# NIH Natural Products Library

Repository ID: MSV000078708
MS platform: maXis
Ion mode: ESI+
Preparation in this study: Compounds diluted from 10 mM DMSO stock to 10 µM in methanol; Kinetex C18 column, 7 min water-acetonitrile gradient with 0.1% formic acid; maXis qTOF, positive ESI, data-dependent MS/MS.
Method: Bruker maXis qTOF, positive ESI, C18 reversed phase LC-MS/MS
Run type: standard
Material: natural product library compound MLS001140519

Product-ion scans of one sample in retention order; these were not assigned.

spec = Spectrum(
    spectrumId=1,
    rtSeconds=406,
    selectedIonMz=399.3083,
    MZ=np.array([153.052,181.902,184.888,200.094,206.782,262.909,283.271,360.223,397.047,399.308]),
    rel_int=np.array([13,14,15,21,21,17,15,21,6,100])
)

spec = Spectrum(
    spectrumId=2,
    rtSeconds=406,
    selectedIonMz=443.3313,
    MZ=np.array([142.050,149.039,159.072,234.997,255.113,261.137,265.163,275.068,338.040,341.268,346.738,385.180,385.426,386.172,402.143,432.129,441.309,443.333]),
    rel_int=np.array([7,6,8,6,7,9,7,6,10,5,9,14,2,7,10,2,6,100])
)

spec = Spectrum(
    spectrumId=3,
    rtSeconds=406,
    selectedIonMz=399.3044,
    MZ=np.array([133.172,161.091,175.016,207.066,217.100,225.149,267.261,283.263,299.978,310.135,325.210,353.172,356.216,359.212,397.479,399.308]),
    rel_int=np.array([13,11,6,14,11,9,15,15,9,10,11,3,5,13,8,100])
)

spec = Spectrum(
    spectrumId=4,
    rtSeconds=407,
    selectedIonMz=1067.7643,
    MZ=np.array([117.867,238.285,265.925,385.172,403.158,415.122,420.888,516.057,522.092,537.378,549.520,551.290,551.413,553.367,553.540,554.031,554.382,555.278,555.383,556.273,556.385,556.397,557.621,589.994,722.519,814.895,837.900,871.577]),
    rel_int=np.array([17,18,13,19,13,17,24,22,17,51,15,13,18,100,13,14,55,16,45,13,19,28,13,23,19,24,16,23])
)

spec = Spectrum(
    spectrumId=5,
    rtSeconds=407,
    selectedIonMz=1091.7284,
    MZ=np.array([136.016,240.960,241.968,242.959,243.009,281.996,357.965,385.189,387.186,407.160,409.151,410.144,411.145,411.154,413.137,442.794,540.409,548.629,577.176,577.336,577.501,578.335,579.333,580.335,580.366,581.341,965.036,1086.771]),
    rel_int=np.array([10,26,11,9,8,9,8,9,9,8,31,12,13,11,8,11,9,14,8,100,8,27,56,28,18,11,8,9])
)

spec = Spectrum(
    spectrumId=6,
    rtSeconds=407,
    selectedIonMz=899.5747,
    MZ=np.array([191.967,194.112,228.197,232.040,239.103,249.910,252.870,291.997,328.232,332.900,383.136,383.245,385.178,386.191,388.252,389.249,417.807,449.179,473.176,537.393,538.395,539.390,540.411,614.744,628.125,712.194,790.026,897.604]),
    rel_int=np.array([37,31,27,29,33,36,34,33,31,32,35,34,95,47,100,34,40,32,37,80,36,43,28,27,30,30,30,28])
)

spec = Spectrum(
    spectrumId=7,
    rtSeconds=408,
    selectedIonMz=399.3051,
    MZ=np.array([149.182,175.019,191.017,215.105,217.015,217.115,242.888,270.280,283.268,283.754,301.107,311.293,334.114,359.145,371.189,374.953,394.434,399.306]),
    rel_int=np.array([14,20,22,13,11,4,10,14,27,5,6,17,16,7,12,10,5,100])
)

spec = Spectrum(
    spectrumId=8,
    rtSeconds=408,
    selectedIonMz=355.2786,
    MZ=np.array([114.887,120.079,132.089,171.018,186.073,204.910,216.980,238.147,261.244,320.854,325.171]),
    rel_int=np.array([93,75,53,55,82,55,84,100,73,33,65])
)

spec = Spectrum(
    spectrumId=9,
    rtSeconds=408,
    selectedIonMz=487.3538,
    MZ=np.array([150.142,155.086,210.760,218.107,237.821,275.841,291.164,323.257,365.163,375.165,381.175,401.135,410.061,429.308,481.896,482.382,485.109,485.446]),
    rel_int=np.array([100,26,79,68,48,71,55,50,68,23,42,40,74,64,23,21,31,32])
)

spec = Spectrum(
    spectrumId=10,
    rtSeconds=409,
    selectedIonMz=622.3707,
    MZ=np.array([148.013,162.857,180.886,198.934,242.967,255.244,279.895,284.935,319.838,321.239,323.164,323.252,324.057,329.109,343.232,374.991,379.305,410.343,411.145,469.141,526.102,537.396,538.403,539.424,578.334,580.331,619.479,620.443]),
    rel_int=np.array([15,25,20,21,16,15,18,15,18,100,15,15,18,18,24,15,19,16,15,16,17,30,17,15,21,23,24,49])
)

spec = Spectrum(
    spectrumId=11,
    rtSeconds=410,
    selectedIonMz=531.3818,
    MZ=np.array([115.022,137.931,143.013,161.023,193.024,198.995,199.099,201.138,217.992,219.187,235.158,341.194,363.286,376.183,385.178,430.835,449.170,449.234,488.230,524.870,525.203,529.453,529.797,531.387]),
    rel_int=np.array([19,8,19,14,17,15,12,13,14,13,12,12,16,9,9,15,10,15,11,3,8,9,19,100])
)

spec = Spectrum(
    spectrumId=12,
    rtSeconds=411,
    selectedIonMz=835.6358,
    MZ=np.array([344.213,537.393,538.396,539.396,540.408]),
    rel_int=np.array([4,100,32,7,10])
)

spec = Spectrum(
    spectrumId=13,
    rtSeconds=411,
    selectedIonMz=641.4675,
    MZ=np.array([131.158,184.893,202.990,222.989,241.933,255.233,271.111,283.271,311.299,343.228,344.145,344.231,350.216,360.235,409.142,524.974,537.391,538.310,538.434,575.417,600.828,622.073,639.394]),
    rel_int=np.array([36,29,39,11,50,100,38,36,26,45,27,44,37,37,30,19,40,5,28,30,10,42,37])
)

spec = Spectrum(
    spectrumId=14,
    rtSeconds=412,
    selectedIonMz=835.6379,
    MZ=np.array([107.969,121.027,155.071,158.964,175.957,184.891,185.888,246.955,312.365,320.265,321.245,322.156,330.891,341.176,385.172,390.184,436.069,461.199,488.115,537.138,537.397,537.452,538.390,539.403,540.404,570.202,644.738,766.550]),
    rel_int=np.array([19,16,20,24,20,20,22,16,20,18,13,19,20,21,13,30,25,16,14,22,100,23,47,20,16,18,14,23])
)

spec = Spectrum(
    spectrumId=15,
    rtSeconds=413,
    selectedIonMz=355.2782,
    MZ=np.array([143.155,144.137,162.946,282.993,317.241,348.256,355.279]),
    rel_int=np.array([7,7,31,3,18,8,100])
)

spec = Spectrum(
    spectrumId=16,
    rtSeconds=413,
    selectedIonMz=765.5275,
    MZ=np.array([139.144,164.985,184.896,185.883,216.915,226.744,236.913,242.959,249.146,250.171,251.129,314.853,338.893,343.227,354.880,385.051,393.245,409.134,426.961,503.453,525.066,530.168,536.078,537.393,538.406,539.410,762.512,765.538]),
    rel_int=np.array([22,15,21,18,17,18,12,15,17,22,13,19,15,16,11,17,15,11,21,19,16,18,20,53,22,14,12,100])
)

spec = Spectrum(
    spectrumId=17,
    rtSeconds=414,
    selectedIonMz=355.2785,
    MZ=np.array([109.101,128.941,140.965,162.946,265.164,355.281]),
    rel_int=np.array([23,14,18,19,5,100])
)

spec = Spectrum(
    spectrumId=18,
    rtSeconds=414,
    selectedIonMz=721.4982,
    MZ=np.array([123.939,158.964,176.063,249.106,255.072,353.161,365.886,371.178,373.236,435.384,439.246,441.656,456.247,469.340,480.918,495.496,517.705,535.088,537.395,538.390,625.375,632.808,676.308,682.996,710.947,719.277,719.469,721.505]),
    rel_int=np.array([6,7,9,7,6,8,7,6,7,6,4,8,3,4,4,8,5,9,7,6,3,6,6,6,5,4,4,100])
)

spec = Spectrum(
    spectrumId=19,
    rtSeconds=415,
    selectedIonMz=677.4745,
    MZ=np.array([135.004,148.983,181.226,226.951,240.082,242.928,268.972,351.846,357.163,380.204,401.146,433.819,465.664,481.272,489.559,511.065,523.986,528.323,537.393,538.223,538.407,539.410,551.350,635.323,640.551,649.310,675.453,677.482]),
    rel_int=np.array([6,6,5,5,5,6,5,5,5,5,7,5,7,5,6,5,5,6,20,6,19,5,5,5,6,7,8,100])
)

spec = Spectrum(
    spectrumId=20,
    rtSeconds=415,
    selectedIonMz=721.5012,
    MZ=np.array([108.877,110.032,147.026,214.891,215.008,289.909,335.298,385.676,397.198,414.121,431.526,468.844,472.821,505.357,525.313,537.392,540.391,557.043,571.334,576.770,593.116,617.149,617.797,676.069,677.726,679.447,719.623,721.505]),
    rel_int=np.array([12,20,19,23,19,16,20,14,14,25,17,13,20,23,13,13,17,15,15,20,11,17,13,24,12,14,14,100])
)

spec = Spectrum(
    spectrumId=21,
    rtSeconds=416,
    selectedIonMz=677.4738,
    MZ=np.array([180.950,211.080,226.957,252.880,323.264,343.138,343.215,352.032,384.313,389.245,399.147,424.870,471.277,503.126,510.133,534.953,537.391,538.414,539.405,552.121,553.918,558.288,614.674,629.411,667.273,673.968,675.457,677.479]),
    rel_int=np.array([7,13,12,8,6,6,6,5,5,5,7,6,6,9,7,9,5,9,7,7,5,5,8,8,5,9,6,100])
)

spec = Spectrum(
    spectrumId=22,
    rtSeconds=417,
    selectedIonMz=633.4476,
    MZ=np.array([226.960,239.007,287.059,299.275,342.821,357.159,362.880,370.349,371.185,403.193,437.244,438.211,438.353,464.754,536.847,537.387,538.157,538.361,542.757,560.679,586.667,593.838,608.590,610.767,613.372,623.354,631.365,633.453]),
    rel_int=np.array([5,6,4,6,4,4,3,4,4,6,5,5,5,5,5,4,3,4,5,4,4,3,4,5,6,4,4,100])
)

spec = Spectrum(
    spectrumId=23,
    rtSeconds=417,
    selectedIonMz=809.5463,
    MZ=np.array([112.098,158.961,225.078,226.948,252.861,293.089,293.120,293.188,296.136,297.127,336.837,336.972,347.725,352.880,432.344,433.388,513.302,520.787,537.381,538.416,539.382,547.054,609.027,632.741,638.723,738.500,748.485,809.558]),
    rel_int=np.array([28,33,48,37,33,22,27,31,23,36,27,36,24,26,25,24,23,23,35,24,20,23,33,18,26,25,29,100])
)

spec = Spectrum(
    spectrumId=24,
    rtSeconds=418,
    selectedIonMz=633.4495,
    MZ=np.array([129.987,184.074,186.116,189.956,193.932,208.983,217.035,233.011,294.942,297.124,407.232,412.155,417.741,437.216,437.245,505.343,506.283,530.745,534.586,537.399,551.808,576.688,587.420,599.897,600.302,603.920,631.456,633.451]),
    rel_int=np.array([3,6,6,5,3,4,4,3,4,6,5,5,3,4,4,3,3,3,4,6,3,3,3,3,5,5,5,100])
)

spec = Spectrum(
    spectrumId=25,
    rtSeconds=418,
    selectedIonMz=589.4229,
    MZ=np.array([184.891,216.979,223.102,237.091,246.133,253.010,282.277,304.931,311.296,348.731,357.836,371.246,378.088,385.182,403.941,404.349,408.502,453.890,488.740,548.391,552.117,556.353,562.850,570.934,587.314,587.410,589.430]),
    rel_int=np.array([6,9,12,11,9,8,7,4,11,8,11,9,8,10,11,10,11,9,8,9,8,7,16,4,8,8,100])
)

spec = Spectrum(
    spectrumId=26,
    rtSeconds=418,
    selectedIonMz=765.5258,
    MZ=np.array([155.063,246.849,250.178,251.126,251.183,253.162,263.229,411.937,432.183,438.833,440.907,517.541,525.664,537.400,537.456,538.396,539.405,582.640,593.708,615.069,644.723,661.456,675.447,675.546,678.466,707.818,763.480,765.534]),
    rel_int=np.array([10,8,9,9,8,7,9,9,7,10,7,5,9,16,6,7,8,6,7,10,7,7,11,7,7,8,7,100])
)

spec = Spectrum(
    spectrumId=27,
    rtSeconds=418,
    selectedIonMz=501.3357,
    MZ=np.array([133.034,133.059,169.004,255.227,312.315,327.367,364.896,455.337,498.912,499.157,499.352,501.335]),
    rel_int=np.array([34,51,28,13,24,4,6,27,41,13,29,100])
)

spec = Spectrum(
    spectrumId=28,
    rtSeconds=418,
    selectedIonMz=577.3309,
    MZ=np.array([181.121,189.950,222.936,224.940,240.959,242.881,242.967,350.808,409.145,412.151,426.311,456.051,530.333,574.516,575.313,575.400,577.324]),
    rel_int=np.array([47,41,10,37,100,23,47,47,31,37,24,34,39,46,39,30,29])
)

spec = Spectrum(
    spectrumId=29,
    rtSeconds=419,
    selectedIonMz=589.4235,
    MZ=np.array([109.076,130.062,151.126,169.116,184.983,249.999,309.326,310.307,311.300,324.776,366.198,384.454,394.204,418.882,441.280,466.734,482.080,485.692,489.497,500.546,525.294,532.003,532.200,553.840,585.329,587.413,587.551,589.431]),
    rel_int=np.array([3,2,4,3,4,3,3,3,3,3,2,2,3,3,5,2,3,4,2,2,3,4,3,3,3,5,2,100])
)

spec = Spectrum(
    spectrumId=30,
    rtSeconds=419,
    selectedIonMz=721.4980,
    MZ=np.array([177.054,205.083,206.116,208.096,220.935,236.849,262.900,265.971,268.966,313.869,366.202,386.189,441.221,456.404,473.328,492.143,493.508,505.196,537.380,538.395,648.925,693.217,694.397,705.687,709.864,719.345,719.484,721.506]),
    rel_int=np.array([9,7,6,7,7,7,7,6,8,6,8,9,7,8,6,7,6,6,8,6,7,10,6,8,6,6,6,100])
)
